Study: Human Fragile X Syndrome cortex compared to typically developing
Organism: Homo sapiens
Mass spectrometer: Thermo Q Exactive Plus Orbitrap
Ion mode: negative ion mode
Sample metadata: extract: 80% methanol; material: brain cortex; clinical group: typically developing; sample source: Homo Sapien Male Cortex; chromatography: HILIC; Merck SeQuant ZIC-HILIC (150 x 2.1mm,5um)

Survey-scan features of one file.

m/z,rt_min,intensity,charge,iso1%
123.901,8.35,3.0e4,-,-
356.150,8.35,2.8e4,-,-
683.132,8.35,9.1e4,-,-
265.019,8.35,3.7e4,-,-
313.113,8.37,3.1e5,1,11
398.099,8.37,1.0e5,-,-
285.073,8.37,1.0e5,1,21
84.044,8.37,9.6e4,-,-
124.001,8.37,9.4e4,-,-
414.130,8.37,7.4e4,-,-
459.170,8.37,7.1e4,-,-
309.110,8.37,6.9e4,-,-
442.125,8.37,5.8e4,-,-
183.017,8.37,5.1e4,-,-
164.115,8.37,4.6e4,-,-
195.139,8.37,4.3e4,-,-
395.064,8.37,4.1e4,-,-
386.149,8.37,3.9e4,-,-
231.062,8.37,3.6e4,-,-
321.130,8.37,3.6e4,-,-
342.048,8.37,3.6e4,-,-
198.953,8.37,3.6e4,-,-
323.029,8.37,3.6e4,-,-
250.039,8.37,3.6e4,-,-
402.061,8.37,3.3e4,-,-
377.002,8.38,2.5e5,1,16
443.122,8.38,2.1e5,1,19
365.136,8.38,1.6e5,1,20
423.116,8.38,5.2e4,1,25
165.018,8.40,1.6e5,-,-
145.117,8.40,8.6e4,-,-
261.073,8.40,8.5e4,-,-
236.067,8.40,8.0e4,-,-
189.053,8.40,7.8e4,-,-
185.041,8.40,7.7e4,-,-
145.078,8.40,6.0e4,-,-
490.151,8.40,6.0e4,1,20
143.034,8.40,5.8e4,-,-
471.071,8.40,5.8e4,-,-
400.099,8.40,5.6e4,-,-
